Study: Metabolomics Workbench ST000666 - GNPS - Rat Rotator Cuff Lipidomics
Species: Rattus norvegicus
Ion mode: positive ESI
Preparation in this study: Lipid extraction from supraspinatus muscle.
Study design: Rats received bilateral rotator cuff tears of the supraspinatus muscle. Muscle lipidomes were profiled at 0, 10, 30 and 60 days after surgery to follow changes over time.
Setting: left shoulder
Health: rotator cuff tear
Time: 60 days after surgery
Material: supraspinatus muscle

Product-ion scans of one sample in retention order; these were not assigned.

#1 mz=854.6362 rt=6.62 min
> 30 %: 810.6002 772.5796
5–30 %: 184.0733 796.5848 830.5723 830.6262

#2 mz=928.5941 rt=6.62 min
> 30 %: 810.5990 734.5643 772.5849
5–30 %: 184.0726 796.5790 928.6063 830.5686 830.6421
≤ 5 %: 669.5781 808.0339

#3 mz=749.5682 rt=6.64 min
> 30 %: 386.2768 385.2735 364.2610 608.5107 365.2642
5–30 %: 361.2744 724.5275 509.2840 731.5157 266.2843
≤ 5 %: 279.2679 508.2810 607.5070 583.5088 747.1622

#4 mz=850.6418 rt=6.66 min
> 30 %: 804.5876
5–30 %: 184.0725 792.5899 663.5331

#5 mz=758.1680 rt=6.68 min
> 30 %: 613.5186 754.5387
5–30 %: 327.2903 184.0725 700.5257

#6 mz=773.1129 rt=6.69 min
> 30 %: 184.0733 761.5862
5–30 %: 185.0757

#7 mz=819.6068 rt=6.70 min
> 30 %: 761.5878 819.6117
5–30 %: 184.0727 772.5845 760.5829
≤ 5 %: 185.0755

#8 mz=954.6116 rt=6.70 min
> 30 %: 760.5835 761.5879
5–30 %: 819.6111 954.6133 184.0727

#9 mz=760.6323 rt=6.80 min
> 30 %: 184.0742
5–30 %: 748.5814 758.1813

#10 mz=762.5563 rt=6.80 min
> 30 %: 184.0751 385.2747 378.2778 760.5842
5–30 %: 621.5237 185.0776 186.0782 508.2794
≤ 5 %: 760.1666 744.5275 280.3011

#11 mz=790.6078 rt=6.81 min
> 30 %: 184.0748 790.6079 786.6012
≤ 5 %: 186.0788 185.0772

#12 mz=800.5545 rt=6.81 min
> 30 %: 790.6064
5–30 %: 184.0741 786.6014 800.5658 789.6124 185.0779
≤ 5 %: 186.0789

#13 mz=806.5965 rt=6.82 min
> 30 %: 806.5934 790.6046 184.0742
5–30 %: 800.6064 786.5994
≤ 5 %: 385.2709 665.5516 789.6003 748.5813 651.5227 185.0772

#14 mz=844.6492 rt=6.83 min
> 30 %: 786.5990 834.5991
5–30 %: 184.0746 844.6505

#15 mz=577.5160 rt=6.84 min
> 30 %: 520.5088 264.2708 577.5161
5–30 %: 282.2793 538.5258 252.2705 538.5122 538.1573 521.1464 502.4932 299.0614
≤ 5 %: 505.0962 417.0358 301.0592

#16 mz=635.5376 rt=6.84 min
> 30 %: 520.5043 264.2712 577.5184 635.5454
5–30 %: 252.2684 299.0629 538.5309 502.4924
≤ 5 %: 282.2853 538.1654 490.4999

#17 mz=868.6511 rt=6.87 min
> 30 %: 810.5978 811.6038
5–30 %: 184.0738 860.6161 868.6505

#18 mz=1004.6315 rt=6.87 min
> 30 %: 810.5994
5–30 %: 811.6019 184.0738 868.6556 860.6163 1004.6358

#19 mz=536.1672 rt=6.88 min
> 30 %: 299.0581 536.1614 519.1300 281.0517
5–30 %: 147.0663 415.0335 503.1083 344.9748 149.0435 359.0205 221.0813 225.0418 265.0168 167.0534
≤ 5 %: 149.0515 326.9617

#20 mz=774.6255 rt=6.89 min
> 30 %: 651.5311 184.0722
5–30 %: 385.2717 390.2739
≤ 5 %: 633.5207 772.1470

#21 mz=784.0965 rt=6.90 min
> 30 %: 774.5966
5–30 %: 184.0720

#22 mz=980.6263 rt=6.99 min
> 30 %: 786.5969 818.6027
5–30 %: 980.6261 184.0722
≤ 5 %: 760.5803 677.5499

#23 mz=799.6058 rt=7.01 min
> 30 %: 627.5337 799.6010 341.3051
5–30 %: 184.0723
≤ 5 %: 395.3171

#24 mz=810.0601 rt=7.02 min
> 30 %: 799.6002 184.0724 627.5291
5–30 %: 750.5104 626.5186 668.5554 658.5669
≤ 5 %: 185.0763 341.3034 604.5370 654.5525

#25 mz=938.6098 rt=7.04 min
> 30 %: 862.6309 744.5831
5–30 %: 603.5331 184.0719 848.6135
≤ 5 %: 195.0350

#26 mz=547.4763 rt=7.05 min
> 30 %: 195.0363
5–30 %: 371.0554

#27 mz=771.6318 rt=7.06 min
> 30 %: 630.5503
5–30 %: 676.5258 629.5446 313.2740 184.0733 628.5319
≤ 5 %: 364.2621

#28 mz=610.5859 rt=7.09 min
> 30 %: 610.5864 264.2697
5–30 %: 59.0640 534.5240 282.2795 252.2695
≤ 5 %: 516.5153

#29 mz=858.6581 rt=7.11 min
> 30 %: 824.6155 800.6131
5–30 %: 184.0737 799.5223 675.5308

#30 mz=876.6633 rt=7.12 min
> 30 %: 800.6149 858.5944 824.6150 818.6061
5–30 %: 184.0732 799.5257 675.5317 816.5110
≤ 5 %: 798.5331

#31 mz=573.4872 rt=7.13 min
> 30 %: 561.5228 264.2695
5–30 %: 516.5164 573.4825 279.2678
≤ 5 %: 305.2835

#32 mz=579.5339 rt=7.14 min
> 30 %: 574.5118 561.5228
5–30 %: 579.5351 573.4860 516.5161 264.2673
≤ 5 %: 561.5506

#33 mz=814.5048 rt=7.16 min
> 30 %: 184.0737 812.6151
5–30 %: 185.0764
≤ 5 %: 367.1922 186.0778

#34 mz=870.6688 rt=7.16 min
> 30 %: 812.6154 814.6225
5–30 %: 184.0739 870.6696 814.4971

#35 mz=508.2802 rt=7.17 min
> 30 %: 508.2794 392.2925
5–30 %: 294.3163
≤ 5 %: 385.2745 465.2372 311.2363

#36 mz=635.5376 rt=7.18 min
> 30 %: 635.5370
5–30 %: 508.2805 307.2989
≤ 5 %: 392.2912 294.3173 289.2890 618.5175 617.5262 135.1166

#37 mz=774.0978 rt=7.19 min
> 30 %: 728.5555 339.2892 390.2766
5–30 %: 587.5374 184.0722
≤ 5 %: 632.5530 292.3002 710.5503

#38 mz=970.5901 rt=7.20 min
> 30 %: 850.6269
5–30 %: 970.5817 798.5391 776.5551 184.0730 385.2709
≤ 5 %: 755.4933 195.0347 790.5004 392.2906

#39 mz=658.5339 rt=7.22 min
> 30 %: 629.5477 658.5402 337.2739
5–30 %: 641.5138 339.2899 623.5017 361.2720 287.2365 341.3035

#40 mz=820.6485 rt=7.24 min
> 30 %: 762.5977
5–30 %: 184.0735
≤ 5 %: 785.5892 679.5635

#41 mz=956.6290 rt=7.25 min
> 30 %: 762.5981
5–30 %: 956.6258 184.0732 820.6191

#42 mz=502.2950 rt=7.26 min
> 30 %: 195.0352
5–30 %: 361.2736 502.2896

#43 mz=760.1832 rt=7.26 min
> 30 %: 184.0730
5–30 %: 618.5513 361.2734 195.0361 502.2891
≤ 5 %: 185.0759 619.5522

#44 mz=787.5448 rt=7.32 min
> 30 %: 184.0726 752.5563
5–30 %: 361.2736 392.2916 185.0757 611.5356 785.1082
≤ 5 %: 729.5621 752.6361

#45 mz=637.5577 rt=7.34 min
> 30 %: 637.5524 523.4719
5–30 %: 285.2426 313.2705 307.2979 558.5162
≤ 5 %: 558.4610 558.3840

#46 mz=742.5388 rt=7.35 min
> 30 %: 637.5522 690.5402 742.5315 313.2747 523.4682
5–30 %: 299.2571 378.2767 392.2943 307.2971 601.5079 627.5360 285.2419 184.0716 549.5208 699.5017
≤ 5 %: 579.5346 549.5464 164.0067

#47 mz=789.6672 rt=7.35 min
> 30 %: 184.0729
5–30 %: 185.0756 758.5693 787.1230

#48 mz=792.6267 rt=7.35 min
> 30 %: 789.6174 184.0733 651.5344
5–30 %: 185.0767
≤ 5 %: 386.2743 387.2787

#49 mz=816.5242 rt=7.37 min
> 30 %: 811.6627 184.0730 758.5681
5–30 %: 752.5296 185.0758 628.5367
≤ 5 %: 186.0768

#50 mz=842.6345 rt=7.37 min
> 30 %: 816.6371
5–30 %: 816.5250 842.6255 184.0729 758.5703 784.5792
≤ 5 %: 815.6398 811.6644

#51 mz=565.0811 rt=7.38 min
> 30 %: 264.2688
5–30 %: 548.5398 282.2792 252.2688 371.0542
≤ 5 %: 530.5323

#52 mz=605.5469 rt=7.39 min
> 30 %: 264.2689 605.5476
5–30 %: 548.5408 282.2797 252.2682
≤ 5 %: 530.5294

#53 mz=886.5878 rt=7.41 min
> 30 %: 814.6300
5–30 %: 184.0726 886.5800

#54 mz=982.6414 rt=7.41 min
> 30 %: 788.6141 886.5807 982.6416 814.6288
5–30 %: 184.0724

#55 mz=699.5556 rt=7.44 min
> 30 %: 663.4937
5–30 %: 658.5401 313.2733 623.5046 589.5338 641.5078 385.2777 311.2387
≤ 5 %: 351.2267

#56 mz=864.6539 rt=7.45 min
> 30 %: 864.6440 790.6195 804.6039
5–30 %: 804.5556 184.0717 605.5494 806.5734 746.5749
≤ 5 %: 385.2712 621.4800 413.3053 745.4788 663.5648

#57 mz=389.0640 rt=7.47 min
> 30 %: 195.0363
5–30 %: 371.0545 116.9682
≤ 5 %: 389.0639

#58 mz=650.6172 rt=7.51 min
> 30 %: 650.6199
5–30 %: 59.0638 262.2535 379.2836
≤ 5 %: 574.5566 632.6017 632.5670 614.5939 633.5284 573.5018 353.2788 293.2277 264.2792 379.2597 353.3067 275.1984 270.2275 594.3876

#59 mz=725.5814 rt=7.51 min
> 30 %: 725.5760 650.5256 650.6198
5–30 %: 59.0635 665.4609
≤ 5 %: 379.2833 361.2717 627.5423 380.2847 362.2759 664.4603 609.3926 615.5257 353.2691 632.5916 650.4205 666.4758 584.5005

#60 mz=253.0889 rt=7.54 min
> 30 %: 195.0363 59.0638 116.9687
5–30 %: 253.0889
≤ 5 %: 134.9783

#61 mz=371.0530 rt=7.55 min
> 30 %: 195.0359 371.0540 339.2884
5–30 %: 329.0057 116.9683 310.9965 253.0914
≤ 5 %: 268.9488 353.0452 338.2263

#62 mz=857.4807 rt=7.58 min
> 30 %: 857.4813 195.0362
5–30 %: 721.5062

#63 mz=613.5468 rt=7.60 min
> 30 %: 337.2738 313.2741 575.5038 593.5159
5–30 %: 578.5142 613.5529 339.2887 195.0379 315.2809 593.4592 338.2737 314.2766
≤ 5 %: 341.2980 263.2372 337.3036 576.4982

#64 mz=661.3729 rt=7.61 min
> 30 %: 643.5251 339.2885 601.5164 644.5302
5–30 %: 340.2923 313.2736 626.5212 314.2762 337.2723 387.2896 287.2378 636.5565 388.2945 361.2734 362.2765 619.5302 269.2274 625.5211

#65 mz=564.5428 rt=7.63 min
> 30 %: 429.3722 562.5530 264.2676
5–30 %: 564.5403 282.2786 278.2851 165.0898 266.2827
≤ 5 %: 280.2640 265.2740 292.2986 298.3026

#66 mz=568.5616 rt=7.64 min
> 30 %: 564.5318 429.3702 562.5517 568.5615 264.2693 550.5555
5–30 %: 282.2787 278.2889 265.2743 266.2776 284.2936 308.3002 544.5381
≤ 5 %: 562.5137 359.2866 280.2564 564.4764 532.5402

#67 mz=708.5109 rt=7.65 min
> 30 %: 686.5710 669.5427 641.5109 339.2900 708.5076 387.2876 686.4398 651.5344
5–30 %: 663.4543 313.2529 607.3923 495.2644 551.3240 567.5605
≤ 5 %: 201.1637 295.2431 338.2299

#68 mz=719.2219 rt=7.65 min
> 30 %: 686.5687 708.5095 663.4494 669.5415 641.5071 607.3890 686.4407 651.5350 339.2884 387.2877
5–30 %: 551.3287 495.2607 663.4798 313.2512 567.5518 439.1992 708.5832 184.0723

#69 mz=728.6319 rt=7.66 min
> 30 %: 726.5389
5–30 %: 685.4381 728.6332 683.4978 686.5742 641.5125 663.4530 686.4360 708.5204 339.2907
≤ 5 %: 669.5462 337.2772 651.5268 415.2230 607.3878

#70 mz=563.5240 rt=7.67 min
> 30 %: 264.2676 265.2708
5–30 %: 545.5506 252.2639 282.2803 283.2839 307.3005 239.2428 253.2818 135.1164 253.2628 298.2974 151.1461 545.5231 225.2253 561.7303 533.5358 57.0737

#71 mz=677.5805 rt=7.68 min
> 30 %: 669.5432 619.5302
5–30 %: 380.2872 379.2844 601.5200 59.0637 563.5004 657.4866 660.5231 600.5012 339.2884 617.1810 651.5328 579.5304 313.2507 657.5811
≤ 5 %: 598.5390 387.2888

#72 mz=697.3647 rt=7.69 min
> 30 %: 691.5255
5–30 %: 677.5545 697.3647 669.5468
≤ 5 %: 380.2882 379.2845 600.5008 619.5225

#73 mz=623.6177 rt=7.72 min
> 30 %: 620.5975 620.5260 264.2670 589.5510 602.5887 602.5202 623.6167 371.0518
5–30 %: 195.0341 589.5085 620.5524 329.0042 252.2708 590.5820 59.0634 528.4894 314.2827 364.2926

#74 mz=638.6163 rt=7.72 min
> 30 %: 603.5244 620.5974 620.5339 264.2669
5–30 %: 602.5255 623.6199 371.0535 589.5345 338.2787 339.2883 602.5817 623.4932 283.2625 589.5637 314.2750 337.2701 379.2841 341.2885
